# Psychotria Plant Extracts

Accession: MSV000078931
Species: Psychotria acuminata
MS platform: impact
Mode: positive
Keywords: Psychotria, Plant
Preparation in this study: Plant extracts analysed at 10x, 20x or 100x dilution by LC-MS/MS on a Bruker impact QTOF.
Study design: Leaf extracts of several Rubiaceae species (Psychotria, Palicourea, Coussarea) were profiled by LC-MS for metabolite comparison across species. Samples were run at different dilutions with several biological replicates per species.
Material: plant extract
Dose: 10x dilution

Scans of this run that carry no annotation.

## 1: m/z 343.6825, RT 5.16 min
(153.852,18)
(154.065,21)
(160.076,20)
(164.067,23)
(178.084,31)
(180.065,22)
(181.076,40)
(182.085,37)
(203.082,23)
(206.082,22)
(207.090,22)
(219.086,21)
(242.098,19)
(244.102,28)
(245.106,30)
(257.105,26)
(259.124,23)
(267.103,21)
(268.093,23)
(269.104,100)
(271.120,24)
(273.103,50)
(286.104,24)
(287.119,84)
(297.101,43)
(303.113,35)
(314.099,23)
(329.128,65)

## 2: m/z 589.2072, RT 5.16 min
(163.037,45)
(170.095,17)
(180.068,32)
(181.074,14)
(235.082,17)
(247.089,15)
(247.124,14)
(272.133,18)
(289.089,16)
(297.097,19)
(305.099,27)
(307.146,17)
(308.150,18)
(333.121,29)
(334.130,16)
(347.099,14)
(359.101,27)
(360.096,22)
(365.147,14)
(377.144,32)
(379.126,25)
(391.122,91)
(392.132,21)
(409.139,100)
(410.143,46)
(427.145,69)
(428.150,21)
(587.288,14)

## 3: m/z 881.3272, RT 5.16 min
(163.039,27)
(261.102,22)
(265.095,18)
(289.059,17)
(325.097,22)
(363.131,32)
(364.138,20)
(373.079,19)
(374.096,18)
(375.104,18)
(376.105,23)
(377.110,44)
(381.137,18)
(391.122,44)
(392.132,20)
(397.135,19)
(398.138,22)
(405.114,46)
(407.119,36)
(409.137,92)
(410.135,31)
(424.130,18)
(425.134,100)
(426.142,46)
(427.144,18)
(441.163,84)
(442.167,19)
(477.126,60)

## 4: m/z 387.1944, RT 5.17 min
(114.104,6)
(117.070,5)
(139.038,25)
(143.072,11)
(144.081,100)
(145.084,16)
(146.092,4)
(156.079,7)
(167.071,4)
(168.082,7)
(170.096,13)
(183.069,4)
(205.087,5)
(210.125,4)
(220.108,5)
(222.089,5)
(222.124,6)
(236.110,4)
(238.118,4)
(264.101,4)
(308.126,12)
(323.172,4)
(340.151,7)
(351.173,7)
(352.153,13)
(367.162,4)
(369.176,5)
(370.170,5)

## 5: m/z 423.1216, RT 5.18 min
(165.055,69)
(180.068,48)
(181.076,51)
(182.083,86)
(233.109,32)
(245.105,51)
(259.087,39)
(260.092,28)
(261.102,57)
(263.082,29)
(273.100,32)
(289.061,77)
(289.095,76)
(301.095,49)
(317.093,31)
(319.109,29)
(327.073,30)
(347.102,39)
(359.100,63)
(363.131,29)
(373.082,85)
(374.084,30)
(377.109,31)
(391.127,49)
(397.138,74)
(405.107,100)
(406.110,36)
(407.122,54)

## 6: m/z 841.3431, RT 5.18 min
(111.044,4)
(139.040,8)
(144.080,34)
(145.086,7)
(163.040,4)
(170.095,4)
(183.066,5)
(208.098,3)
(239.119,4)
(267.146,3)
(280.129,3)
(308.129,6)
(320.130,3)
(340.154,28)
(351.170,9)
(352.154,20)
(353.159,4)
(358.165,8)
(359.169,4)
(369.182,43)
(370.182,11)
(384.194,3)
(385.167,4)
(386.174,3)
(387.191,100)
(388.194,19)
(389.194,4)
(477.145,4)

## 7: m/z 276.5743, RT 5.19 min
(97.076,11)
(107.000,12)
(109.073,11)
(134.118,11)
(135.045,15)
(136.047,11)
(139.011,16)
(143.073,23)
(163.039,16)
(164.071,16)
(165.070,18)
(181.077,17)
(204.068,21)
(205.078,41)
(206.082,12)
(207.044,12)
(216.076,12)
(219.092,60)
(220.097,40)
(221.076,24)
(221.108,14)
(233.069,20)
(237.073,14)
(247.087,28)
(252.089,15)
(262.077,13)
(263.081,30)
(264.090,100)

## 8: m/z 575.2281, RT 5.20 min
(144.078,23)
(146.061,18)
(165.054,56)
(168.080,32)
(188.072,34)
(215.084,18)
(238.084,27)
(289.058,37)
(290.064,38)
(290.101,36)
(308.078,23)
(322.090,22)
(332.108,22)
(333.109,19)
(340.158,19)
(359.103,40)
(360.104,49)
(364.138,27)
(377.109,34)
(378.116,33)
(379.120,24)
(391.128,39)
(392.133,100)
(393.136,65)
(396.148,26)
(409.135,20)
(410.141,47)
(411.144,31)

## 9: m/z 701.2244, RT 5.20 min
(163.040,93)
(164.042,18)
(218.997,13)
(234.116,26)
(247.122,16)
(261.135,20)
(288.130,12)
(289.129,11)
(315.110,16)
(319.140,20)
(320.148,16)
(321.086,15)
(325.088,21)
(333.122,23)
(347.139,32)
(348.148,26)
(349.152,14)
(359.099,19)
(363.041,17)
(377.112,18)
(381.044,14)
(391.129,51)
(409.139,44)
(511.096,21)
(571.189,31)
(655.232,11)
(656.218,12)
(701.232,100)

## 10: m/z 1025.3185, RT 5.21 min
(165.055,5)
(209.070,5)
(227.080,5)
(265.068,4)
(289.098,3)
(307.068,3)
(321.089,3)
(329.086,3)
(339.098,7)
(359.102,15)
(360.106,4)
(363.132,4)
(373.115,3)
(377.113,46)
(378.117,14)
(391.129,61)
(392.131,19)
(399.125,9)
(409.140,93)
(410.142,24)
(411.148,4)
(413.170,3)
(477.137,7)
(553.183,6)
(571.188,100)
(572.191,28)
(573.193,7)
(575.215,3)

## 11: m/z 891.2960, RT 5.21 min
(163.038,3)
(169.086,3)
(313.102,3)
(317.125,3)
(345.123,8)
(349.154,2)
(359.103,4)
(363.134,15)
(364.137,6)
(377.148,5)
(391.127,6)
(395.160,9)
(405.149,3)
(409.138,20)
(413.174,4)
(423.153,6)
(437.142,2)
(438.143,2)
(441.165,100)
(442.168,21)
(443.169,2)
(477.137,8)
(478.142,4)

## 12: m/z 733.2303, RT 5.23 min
(135.044,8)
(145.028,8)
(163.039,63)
(164.042,13)
(165.055,20)
(181.075,6)
(209.071,5)
(227.081,8)
(289.061,18)
(289.094,10)
(290.065,7)
(307.074,11)
(313.096,8)
(321.087,11)
(331.106,10)
(339.096,7)
(359.101,34)
(360.106,7)
(363.133,20)
(373.115,8)
(377.112,39)
(378.115,10)
(391.128,79)
(392.130,29)
(409.138,100)
(410.141,21)
(571.190,10)
(733.220,6)

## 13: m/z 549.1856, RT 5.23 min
(95.048,7)
(97.033,14)
(99.046,13)
(101.039,6)
(103.040,32)
(115.989,6)
(119.883,7)
(123.045,13)
(127.039,56)
(128.043,12)
(129.043,10)
(130.065,7)
(131.031,7)
(145.048,37)
(147.045,10)
(151.039,90)
(152.041,10)
(163.060,8)
(165.054,100)
(166.057,17)
(166.903,7)
(175.035,7)
(183.061,8)
(187.062,11)
(193.049,21)
(207.069,12)
(225.073,17)
(227.089,8)

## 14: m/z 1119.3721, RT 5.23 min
(165.055,4)
(196.096,3)
(227.081,4)
(289.059,4)
(307.066,5)
(321.086,4)
(331.109,3)
(339.097,9)
(359.103,12)
(360.107,4)
(363.134,5)
(373.122,3)
(377.111,37)
(378.117,4)
(379.117,5)
(391.129,44)
(392.131,11)
(393.127,3)
(409.138,98)
(410.140,23)
(411.139,3)
(553.179,3)
(571.191,100)
(572.193,36)
(573.193,5)
(574.206,3)
(619.311,3)
(663.275,3)

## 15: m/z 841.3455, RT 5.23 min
(139.040,5)
(144.080,22)
(145.085,4)
(170.097,2)
(187.123,4)
(188.126,2)
(226.110,2)
(308.124,2)
(309.129,3)
(340.153,20)
(341.158,4)
(342.144,2)
(351.170,13)
(352.154,17)
(353.157,5)
(358.163,6)
(359.166,4)
(369.181,28)
(370.177,7)
(371.194,3)
(385.178,3)
(387.191,100)
(388.193,23)
(389.200,3)

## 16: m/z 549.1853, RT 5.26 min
(95.049,20)
(97.030,7)
(99.045,19)
(103.039,32)
(109.028,19)
(119.049,5)
(123.044,15)
(127.039,59)
(128.043,9)
(137.059,7)
(145.049,41)
(151.038,96)
(152.043,16)
(155.037,6)
(157.053,5)
(163.061,8)
(165.054,100)
(166.058,9)
(169.045,8)
(175.035,6)
(187.060,8)
(193.048,28)
(207.061,5)
(211.061,10)
(212.065,6)
(225.077,7)
(243.080,5)
(271.080,8)

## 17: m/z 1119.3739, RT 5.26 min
(227.081,2)
(307.071,4)
(339.097,4)
(359.101,8)
(360.108,4)
(363.132,3)
(377.111,31)
(378.116,8)
(379.116,2)
(391.127,41)
(392.129,10)
(409.137,81)
(410.140,19)
(411.143,3)
(553.179,4)
(571.190,100)
(572.193,34)
(573.195,6)

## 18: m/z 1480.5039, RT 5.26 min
(95.058,4)
(144.076,3)
(165.059,4)
(211.870,4)
(339.102,9)
(340.104,6)
(356.875,3)
(359.107,4)
(363.151,3)
(377.111,7)
(378.115,4)
(391.129,14)
(392.130,7)
(393.138,5)
(400.845,4)
(409.082,3)
(409.136,27)
(410.144,11)
(441.169,3)
(465.292,4)
(490.150,3)
(529.097,4)
(539.154,5)
(571.188,100)
(572.191,27)
(573.199,5)
(573.444,3)
(593.163,4)

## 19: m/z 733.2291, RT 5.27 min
(135.045,6)
(163.039,85)
(164.041,7)
(165.054,20)
(181.076,9)
(209.070,9)
(226.072,7)
(227.080,9)
(289.059,13)
(289.094,8)
(290.065,10)
(307.073,12)
(313.097,9)
(321.085,12)
(331.102,7)
(339.092,7)
(345.121,8)
(359.101,39)
(360.105,12)
(363.132,16)
(373.116,9)
(377.112,54)
(378.115,10)
(391.127,100)
(392.130,27)
(409.138,96)
(410.140,23)
(571.187,6)

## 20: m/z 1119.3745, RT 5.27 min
(209.071,3)
(227.080,3)
(307.069,3)
(321.084,2)
(339.095,7)
(359.102,14)
(360.104,4)
(363.133,2)
(373.115,3)
(377.112,40)
(378.115,9)
(391.127,49)
(392.129,15)
(409.138,91)
(410.141,22)
(411.142,4)
(553.176,3)
(571.190,100)
(572.193,29)
(573.193,7)
(574.193,3)

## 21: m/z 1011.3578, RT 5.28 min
(169.091,3)
(209.069,2)
(279.110,3)
(317.126,3)
(345.123,7)
(359.100,5)
(360.101,3)
(363.132,13)
(364.132,5)
(373.111,3)
(377.110,7)
(378.116,3)
(391.127,14)
(392.132,4)
(393.142,2)
(395.157,6)
(396.160,3)
(405.142,3)
(409.137,19)
(410.136,6)
(411.158,3)
(423.153,5)
(440.303,2)
(441.164,100)
(442.165,29)
(443.162,4)
(571.189,10)
(572.193,4)

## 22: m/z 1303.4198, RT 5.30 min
(163.039,16)
(164.041,4)
(165.054,4)
(227.081,3)
(243.136,3)
(307.079,7)
(321.084,4)
(325.091,3)
(339.098,9)
(340.106,3)
(341.098,4)
(359.102,10)
(363.134,3)
(373.115,6)
(377.113,36)
(378.124,6)
(379.127,4)
(391.127,47)
(392.132,11)
(393.124,3)
(409.139,100)
(410.142,26)
(412.154,3)
(571.190,23)
(572.188,8)
(733.220,75)
(734.223,40)
(735.228,14)

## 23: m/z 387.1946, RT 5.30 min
(100.114,14)
(108.082,9)
(114.101,12)
(136.033,9)
(139.039,26)
(143.072,17)
(144.082,100)
(145.085,20)
(164.068,12)
(165.060,10)
(166.085,12)
(168.081,16)
(169.082,9)
(170.096,18)
(181.087,11)
(182.095,9)
(194.097,12)
(206.121,13)
(219.105,9)
(221.083,10)
(248.100,10)
(250.107,19)
(265.132,10)
(280.118,14)
(323.175,9)
(340.158,12)
(352.150,13)
(369.182,9)

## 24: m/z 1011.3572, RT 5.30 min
(151.043,3)
(313.096,3)
(317.123,3)
(329.144,3)
(345.122,5)
(359.106,9)
(363.129,13)
(364.140,5)
(365.112,4)
(373.118,3)
(377.116,13)
(377.151,4)
(378.111,4)
(381.140,3)
(391.129,18)
(392.129,5)
(395.161,5)
(405.143,5)
(409.141,23)
(410.141,6)
(423.150,7)
(424.153,4)
(441.164,100)
(442.169,31)
(443.174,5)
(571.193,21)
(572.196,7)
(573.177,4)

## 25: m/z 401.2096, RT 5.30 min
(130.064,8)
(139.038,6)
(144.082,100)
(145.088,10)
(156.085,5)
(168.081,11)
(170.099,15)
(171.094,10)
(184.094,7)
(194.095,7)
(199.087,6)
(200.087,6)
(207.105,5)
(208.101,7)
(210.094,7)
(220.113,6)
(221.113,9)
(222.125,18)
(223.127,6)
(224.101,7)
(224.133,6)
(237.105,8)
(254.105,6)
(266.098,7)
(267.151,7)
(268.150,5)
(308.123,6)
(340.152,8)

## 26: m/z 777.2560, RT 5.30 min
(147.045,8)
(165.054,16)
(166.058,6)
(175.039,30)
(176.039,6)
(207.065,100)
(208.068,18)
(209.071,7)
(227.080,6)
(289.059,15)
(289.096,6)
(307.069,8)
(331.104,11)
(339.097,9)
(351.107,5)
(359.102,35)
(360.106,8)
(363.134,11)
(373.122,13)
(377.113,44)
(378.113,10)
(391.127,82)
(392.135,20)
(409.138,71)
(410.141,13)
(431.123,11)
(571.194,15)
(777.254,8)

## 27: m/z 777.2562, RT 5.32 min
(147.043,10)
(165.054,17)
(175.038,41)
(207.064,100)
(208.068,12)
(209.070,12)
(226.076,9)
(227.079,10)
(289.062,17)
(289.089,9)
(290.067,13)
(307.070,13)
(321.085,14)
(331.108,11)
(339.096,8)
(359.102,27)
(360.105,9)
(363.132,18)
(373.114,9)
(377.111,51)
(378.113,15)
(391.128,97)
(392.132,30)
(409.141,83)
(410.142,28)
(571.191,16)
(572.200,8)
(777.248,11)

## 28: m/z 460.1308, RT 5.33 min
(124.039,100)
(125.042,23)
(135.047,34)
(149.063,20)
(163.038,30)
(164.047,18)
(180.069,18)
(181.077,28)
(182.029,48)
(198.080,18)
(228.031,79)
(233.120,18)
(247.084,23)
(252.070,85)
(253.063,18)
(260.087,20)
(264.121,23)
(285.103,18)
(287.106,22)
(289.049,32)
(298.073,48)
(303.119,17)
(333.118,21)
(375.101,29)
(389.110,32)
(411.168,20)
(415.210,18)
(419.145,18)

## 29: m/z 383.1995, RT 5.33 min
(132.091,19)
(144.081,100)
(145.082,19)
(154.067,17)
(156.080,19)
(160.072,15)
(164.070,40)
(166.086,24)
(168.080,16)
(170.096,67)
(178.088,18)
(180.078,17)
(182.094,18)
(194.095,19)
(205.080,16)
(218.091,17)
(221.109,48)
(222.127,18)
(223.124,28)
(228.113,17)
(234.119,19)
(236.093,15)
(249.136,51)
(251.153,85)
(252.161,20)
(258.128,15)
(260.136,20)
(323.174,29)

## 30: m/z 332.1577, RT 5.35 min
(110.097,10)
(129.070,14)
(130.065,10)
(143.072,67)
(144.080,29)
(164.070,47)
(165.071,11)
(167.085,35)
(178.087,11)
(190.086,12)
(192.100,13)
(204.072,11)
(218.080,14)
(231.095,13)
(232.098,28)
(247.123,16)
(248.103,10)
(260.092,11)
(273.096,11)
(275.116,38)
(277.096,44)
(290.111,10)
(291.111,27)
(292.119,18)
(293.129,10)
(303.111,51)
(307.143,100)
(308.147,25)

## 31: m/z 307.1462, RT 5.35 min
(103.055,4)
(104.052,2)
(115.058,6)
(117.070,11)
(118.069,2)
(118.861,2)
(120.080,4)
(124.080,3)
(127.055,6)
(128.051,4)
(129.062,2)
(142.065,3)
(143.073,17)
(144.082,100)
(145.035,2)
(145.084,16)
(155.060,5)
(164.075,5)
(165.074,2)
(168.080,2)
(170.094,3)
(192.099,2)
(272.137,2)
(300.088,2)

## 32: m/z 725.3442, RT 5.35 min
(164.069,4)
(182.082,28)
(183.083,3)
(208.097,3)
(235.110,2)
(251.102,3)
(252.079,3)
(253.118,26)
(254.121,6)
(258.122,6)
(279.096,9)
(280.080,13)
(281.080,5)
(281.111,2)
(297.108,100)
(298.111,18)
(299.113,3)
(725.340,5)

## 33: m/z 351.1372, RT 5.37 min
(118.066,19)
(143.072,9)
(144.081,17)
(146.062,35)
(147.063,6)
(164.071,10)
(166.088,6)
(170.062,7)
(188.071,22)
(219.091,8)
(220.100,6)
(221.105,6)
(232.100,10)
(233.107,7)
(246.115,6)
(247.122,69)
(248.129,25)
(249.107,6)
(249.135,9)
(252.086,6)
(263.117,16)
(276.090,8)
(291.112,100)
(292.118,33)
(293.121,6)
(307.143,15)
(323.139,5)
(351.133,12)

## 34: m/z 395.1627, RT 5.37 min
(170.096,4)
(182.079,3)
(184.114,4)
(219.090,4)
(220.098,5)
(223.087,3)
(232.096,3)
(233.105,3)
(246.113,5)
(247.122,64)
(248.129,37)
(249.107,4)
(249.134,7)
(252.088,4)
(261.098,4)
(263.081,3)
(275.117,19)
(276.119,6)
(277.100,6)
(291.112,6)
(293.129,3)
(303.115,4)
(305.127,3)
(307.143,15)
(335.139,100)
(336.142,21)
(337.124,3)
(379.123,4)

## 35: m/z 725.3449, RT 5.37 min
(182.081,32)
(183.085,4)
(208.097,3)
(235.108,2)
(253.118,31)
(254.122,5)
(258.124,2)
(279.097,8)
(280.082,11)
(281.087,3)
(281.107,3)
(297.107,100)
(298.110,14)
(299.116,3)

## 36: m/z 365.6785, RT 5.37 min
(95.060,59)
(114.105,27)
(130.065,35)
(143.084,30)
(144.080,77)
(145.086,27)
(154.065,34)
(154.081,29)
(155.073,63)
(156.078,37)
(164.069,81)
(166.087,51)
(168.078,28)
(169.077,28)
(170.094,100)
(178.088,27)
(180.102,30)
(182.090,30)
(206.088,36)
(228.112,36)
(245.105,28)
(258.122,31)
(260.140,54)
(261.100,23)
(263.117,100)
(264.126,32)
(277.095,24)
(307.141,26)

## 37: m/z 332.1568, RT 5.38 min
(130.068,14)
(132.050,10)
(134.055,11)
(143.074,22)
(144.081,17)
(154.068,8)
(164.070,24)
(170.088,10)
(190.087,19)
(212.083,10)
(231.085,9)
(232.096,17)
(233.106,18)
(248.109,12)
(258.091,11)
(260.090,37)
(261.103,17)
(275.118,30)
(276.083,8)
(277.095,27)
(291.111,10)
(292.121,9)
(293.123,10)
(303.111,100)
(307.142,65)
(308.147,14)
(309.161,9)
(321.158,10)

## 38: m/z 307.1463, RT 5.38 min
(106.067,10)
(117.069,15)
(128.062,11)
(135.044,11)
(143.073,39)
(144.081,100)
(146.060,14)
(153.066,12)
(154.067,11)
(157.098,11)
(163.041,26)
(164.070,15)
(165.072,11)
(167.073,11)
(181.077,19)
(181.103,13)
(188.060,16)
(190.079,12)
(192.069,12)
(204.073,12)
(218.998,12)
(219.110,12)
(223.043,11)
(231.083,11)
(243.080,11)
(247.096,11)
(259.118,12)
(293.126,15)

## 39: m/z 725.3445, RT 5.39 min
(166.087,2)
(182.082,27)
(183.084,5)
(208.098,3)
(251.102,4)
(253.118,32)
(254.120,4)
(279.097,10)
(280.082,15)
(281.088,3)
(297.109,100)
(298.111,19)
(299.115,3)
(725.341,4)

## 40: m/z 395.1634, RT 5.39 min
(164.068,2)
(184.114,3)
(219.091,3)
(220.098,3)
(223.083,5)
(232.100,6)
(233.106,5)
(234.118,3)
(245.106,2)
(246.115,4)
(247.123,51)
(248.129,33)
(249.131,7)
(252.088,3)
(266.105,2)
(275.117,17)
(276.118,3)
(277.107,2)
(278.096,3)
(280.126,3)
(291.113,4)
(292.120,4)
(303.112,3)
(307.142,19)
(308.145,3)
(335.139,100)
(336.142,15)
(337.148,4)

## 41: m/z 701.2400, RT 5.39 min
(144.082,100)
(170.096,21)
(234.112,24)
(235.121,20)
(247.121,35)
(259.123,27)
(260.129,42)
(261.139,19)
(288.120,19)
(289.134,22)
(290.143,20)
(305.129,22)
(315.113,23)
(317.123,32)
(319.145,53)
(320.147,28)
(333.122,24)
(333.158,22)
(334.127,44)
(335.137,19)
(347.143,26)
(348.145,84)
(349.153,99)
(350.156,32)
(529.191,60)
(530.201,37)
(655.227,80)
(656.229,23)

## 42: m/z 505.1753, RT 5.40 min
(130.064,8)
(149.069,7)
(158.059,7)
(164.071,63)
(165.072,9)
(166.086,13)
(182.085,9)
(190.086,17)
(192.102,10)
(195.090,7)
(203.081,13)
(218.083,12)
(222.112,7)
(235.107,100)
(236.111,33)
(247.133,7)
(261.085,27)
(262.070,20)
(279.098,48)
(280.100,13)
(301.129,6)
(308.111,7)
(313.091,7)
(366.117,10)
(368.146,12)
(385.166,14)
(426.125,8)
(473.144,11)

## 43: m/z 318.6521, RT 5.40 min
(143.072,100)
(144.077,45)
(146.059,16)
(152.071,16)
(154.071,19)
(164.072,68)
(165.076,27)
(167.083,17)
(174.076,29)
(190.086,45)
(191.094,24)
(198.083,39)
(204.076,18)
(218.095,21)
(219.087,15)
(231.100,15)
(233.105,31)
(253.092,16)
(275.113,31)
(276.120,18)
(277.096,53)
(278.104,25)
(291.110,19)
(292.120,23)
(293.129,48)
(304.115,16)
(307.143,60)
(308.153,23)

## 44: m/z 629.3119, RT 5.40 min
(109.066,25)
(111.082,29)
(113.059,47)
(133.067,34)
(141.055,100)
(144.082,33)
(151.074,48)
(167.072,29)
(170.100,48)
(179.069,42)
(180.103,24)
(193.088,35)
(211.097,53)
(228.118,26)
(229.106,26)
(236.128,31)
(240.121,36)
(266.138,25)
(268.153,30)
(280.144,27)
(286.165,58)
(307.148,39)
(352.157,30)
(369.177,30)
(401.211,57)
(579.270,27)
(611.295,42)
(612.299,35)

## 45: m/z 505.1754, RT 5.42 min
(154.065,7)
(158.060,9)
(164.070,78)
(165.073,8)
(166.085,8)
(180.102,8)
(190.086,23)
(198.071,9)
(203.082,10)
(217.097,15)
(218.077,10)
(235.106,100)
(236.113,36)
(261.089,18)
(262.070,23)
(263.078,11)
(279.097,50)
(280.099,10)
(301.094,7)
(314.132,7)
(325.119,8)
(329.110,7)
(338.131,8)
(344.131,7)
(368.137,8)
(385.164,18)
(429.163,8)
(473.145,14)

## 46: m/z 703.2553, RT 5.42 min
(144.081,33)
(145.078,8)
(169.079,8)
(170.096,17)
(222.094,8)
(236.131,8)
(247.122,13)
(282.115,8)
(289.135,13)
(290.142,14)
(317.132,17)
(318.132,12)
(319.142,12)
(321.161,8)
(333.127,7)
(333.155,15)
(335.142,9)
(348.143,9)
(349.154,39)
(350.162,18)
(386.128,10)
(511.184,10)
(529.194,49)
(530.202,9)
(655.227,10)
(657.244,8)
(701.230,21)
(703.250,100)

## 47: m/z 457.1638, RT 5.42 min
(135.045,18)
(145.027,17)
(163.039,100)
(164.041,22)
(165.058,10)
(180.068,42)
(181.072,10)
(182.083,20)
(209.071,12)
(226.072,15)
(289.059,38)
(289.102,10)
(290.062,10)
(301.095,26)
(307.078,11)
(317.127,16)
(329.093,15)
(330.096,10)
(335.142,11)
(347.102,20)
(357.084,13)
(373.082,17)
(375.099,11)
(389.111,44)
(390.116,16)
(391.100,11)
(405.106,11)
(421.138,37)

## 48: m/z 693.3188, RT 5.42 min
(163.038,8)
(164.071,39)
(178.084,16)
(182.079,16)
(205.095,8)
(221.127,8)
(233.096,10)
(235.109,23)
(235.149,9)
(244.117,8)
(249.128,10)
(253.123,8)
(260.142,9)
(261.083,11)
(262.071,11)
(263.103,8)
(276.088,14)
(279.096,100)
(280.098,25)
(281.110,10)
(292.163,9)
(293.109,28)
(294.104,17)
(297.108,38)
(311.133,18)
(336.155,45)
(337.151,10)
(338.147,9)

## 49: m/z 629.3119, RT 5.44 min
(111.080,30)
(113.060,34)
(121.066,21)
(141.055,63)
(149.061,18)
(151.076,47)
(169.082,22)
(178.085,20)
(179.072,34)
(183.100,28)
(193.086,59)
(208.095,22)
(211.096,89)
(222.109,32)
(229.110,36)
(238.141,28)
(240.121,21)
(260.124,19)
(266.135,23)
(268.157,30)
(286.166,43)
(401.206,31)
(579.264,26)
(583.296,19)
(584.314,25)
(585.274,19)
(611.293,52)
(629.304,100)

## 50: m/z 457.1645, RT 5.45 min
(117.036,15)
(135.044,23)
(145.029,15)
(163.039,100)
(180.068,48)
(181.074,15)
(182.085,15)
(195.064,15)
(207.091,12)
(226.074,32)
(233.104,18)
(259.090,17)
(273.104,13)
(287.081,26)
(289.059,60)
(290.064,14)
(303.110,13)
(317.124,16)
(321.090,15)
(330.096,14)
(345.118,12)
(347.101,15)
(375.092,13)
(389.114,56)
(390.114,19)
(407.118,22)
(421.138,44)
(422.141,15)

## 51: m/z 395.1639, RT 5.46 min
(219.091,4)
(220.099,5)
(223.087,5)
(224.091,3)
(232.099,3)
(233.106,4)
(245.108,3)
(246.117,5)
(247.123,89)
(248.130,48)
(249.132,7)
(252.090,4)
(275.117,27)
(276.122,5)
(277.096,3)
(291.112,4)
(292.118,5)
(307.143,27)
(308.145,5)
(320.117,2)
(335.139,100)
(336.142,25)
(337.143,4)
